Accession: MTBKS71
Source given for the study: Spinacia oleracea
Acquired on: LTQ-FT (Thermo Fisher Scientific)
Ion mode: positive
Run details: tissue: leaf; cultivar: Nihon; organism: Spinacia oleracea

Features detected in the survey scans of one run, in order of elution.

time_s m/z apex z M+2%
674 691.066 8.3e3 - -
678 350.117 1.3e4 - -
678 614.251 1.1e4 - -
678 540.947 1.0e4 - -
678 394.878 8.4e3 - -
680 789.751 1.1e4 - -
680 552.828 1.0e4 - -
680 502.573 7.9e3 - -
686 350.117 1.3e4 - -
686 691.046 9.2e3 - -
686 552.838 8.6e3 - -
688 236.184 9.4e3 - -
688 198.076 8.6e3 - -
707 540.613 1.7e4 1 -
711 614.275 1.4e4 - -
713 691.059 1.4e4 - -
713 552.849 1.1e4 - -
713 1105.667 9.5e3 - -
713 394.894 8.7e3 - -
713 921.396 8.7e3 - -
717 552.857 8.1e3 - -
723 551.353 1.3e4 2 -
724 348.071 2.2e4 - -
726 614.244 2.6e4 - -
726 368.549 9.9e3 - -
727 460.695 3.1e4 - -
727 394.092 2.3e4 - -
727 368.557 2.3e4 - -
727 308.583 2.1e4 - -
727 614.273 2.0e4 - -
727 350.117 1.8e4 - -
727 345.522 1.8e4 - -
727 460.688 1.6e4 - -
727 552.846 1.5e4 - -
727 269.805 1.5e4 - -
727 691.059 1.4e4 - -
727 215.839 1.3e4 - -
727 552.839 1.3e4 - -
727 539.579 1.2e4 - -
727 789.722 1.2e4 - -
727 789.781 1.2e4 - -
727 359.742 1.2e4 - -
727 539.604 1.1e4 - -
727 368.564 1.1e4 - -
727 327.691 1.1e4 - -
727 327.687 1.1e4 - -
727 425.247 1.0e4 - -
727 269.799 1.0e4 - -
727 359.730 1.0e4 - -
727 309.998 9.9e3 - -
727 215.844 9.8e3 - -
727 325.198 9.7e3 - -
727 127.334 9.0e3 - -
727 345.529 8.9e3 - -
727 290.972 8.8e3 - -
727 327.695 7.9e3 - -
729 552.825 2.3e4 - -
729 394.877 1.9e4 - -
729 425.253 1.7e4 - -
729 502.569 1.7e4 - -
729 345.519 8.9e3 - -
732 344.486 8.2e3 3 -
735 377.042 1.5e4 - -
737 385.129 2.1e4 - -
737 535.189 1.2e4 - -
737 376.162 1.1e4 - -
737 404.924 1.0e4 2 -
741 789.775 8.1e3 - -
743 636.086 7.9e3 - -
745 286.104 2.1e4 - -
745 489.147 1.2e4 - -
745 529.226 1.0e4 - -
747 469.354 1.0e4 - -
749 691.014 1.7e4 - -
749 614.236 1.7e4 - -
749 173.128 1.5e4 - -
749 552.814 1.5e4 - -
749 460.681 1.1e4 - -
749 425.243 1.1e4 - -
749 132.102 9.3e3 - -
749 359.734 8.2e3 - -
750 691.027 2.9e4 - -
750 614.249 2.7e4 - -
750 173.128 2.7e4 - -
750 321.166 2.5e4 - -
750 552.825 2.2e4 - -
750 789.741 2.1e4 - -
750 921.358 1.9e4 - -
750 1232.792 1.8e4 1 33
750 380.301 1.7e4 - -
750 1105.610 1.7e4 - -
750 460.689 1.6e4 - -
750 394.877 1.5e4 - -
750 502.570 1.4e4 - -
750 425.251 1.4e4 - -
750 394.869 1.1e4 - -
750 552.805 1.1e4 - -
750 368.551 9.5e3 - -
750 368.546 8.7e3 - -
752 691.038 2.9e4 - -
752 614.258 2.7e4 - -
752 502.577 1.8e4 - -
752 394.881 1.4e4 - -
752 368.556 1.2e4 - -
754 789.755 2.2e4 - -
754 552.838 2.1e4 - -
754 394.886 1.7e4 - -
754 425.260 1.5e4 - -
754 460.698 1.4e4 - -
754 610.212 1.1e4 - -
754 368.560 9.4e3 - -
754 539.602 8.6e3 - -
754 612.209 8.6e3 - -
756 376.162 2.3e4 - -
756 434.214 1.5e4 - -
756 405.175 7.8e3 - -
758 789.772 1.4e4 - -
758 394.893 1.1e4 - -
758 609.266 9.6e3 - -
759 182.081 2.6e4 - -
759 540.613 2.3e4 3 -
759 404.924 8.3e3 2 -
761 350.117 1.7e4 - -
761 611.288 1.4e4 - -
761 1140.659 8.5e3 - -
763 696.235 2.4e4 1 -
763 614.263 2.1e4 - -
763 377.042 1.9e4 - -
763 308.001 1.0e4 - -
763 236.184 1.0e4 - -
763 552.229 1.0e4 - -
763 297.040 8.0e3 - -
764 223.108 2.8e4 - -
764 691.073 1.9e4 - -
764 698.251 1.6e4 - -
764 394.904 1.3e4 - -
766 517.177 8.0e3 - -
768 460.710 1.1e4 - -
769 811.917 2.3e4 - -
769 691.049 2.0e4 - -
769 552.844 1.5e4 - -
771 552.853 2.1e4 - -
771 614.266 1.9e4 - -
771 394.893 1.5e4 - -
771 460.704 1.4e4 - -
771 425.267 1.3e4 - -
771 646.256 1.0e4 - -
771 338.254 9.7e3 - -
771 368.578 8.1e3 - -
771 368.567 8.0e3 - -
773 691.063 3.0e4 - -
773 173.129 2.7e4 - -
773 614.277 2.4e4 - -
773 789.781 2.4e4 - -
773 1382.081 2.2e4 - -
773 1232.793 2.0e4 1 -
773 1105.677 2.0e4 - -
773 921.405 1.9e4 - -
773 502.595 1.7e4 - -
773 380.301 1.3e4 - -
773 132.102 1.1e4 - -
773 132.102 7.8e3 - -
775 552.861 2.8e4 - -
775 394.903 2.2e4 - -
775 502.601 1.9e4 - -
775 425.276 1.9e4 - -
775 460.715 1.9e4 - -
775 552.848 1.8e4 - -
775 394.898 1.4e4 - -
775 502.589 1.3e4 - -
775 368.574 1.2e4 - -
775 368.571 1.1e4 - -
775 447.389 9.6e3 - -
775 539.591 8.6e3 - -
775 327.692 8.2e3 - -
775 345.538 7.9e3 - -
776 614.288 2.7e4 - -
776 614.298 1.4e4 - -
776 394.910 1.1e4 - -
776 460.721 1.0e4 - -
778 134.052 2.6e4 - -
778 691.055 2.0e4 - -
778 269.101 1.5e4 - -
778 364.066 1.4e4 - -
778 552.869 1.3e4 - -
778 394.907 1.3e4 - -
778 425.271 1.3e4 - -
778 425.282 1.2e4 - -
778 502.609 1.2e4 - -
778 460.727 1.1e4 - -
778 368.582 9.0e3 - -
778 345.543 8.3e3 - -
780 1139.656 1.6e4 - -
781 350.117 1.7e4 - -
792 328.160 8.4e3 - -
799 540.947 2.1e4 - -
799 394.888 9.4e3 - -
799 921.385 8.9e3 - -
799 1382.047 8.2e3 - -
801 410.160 1.5e4 - -
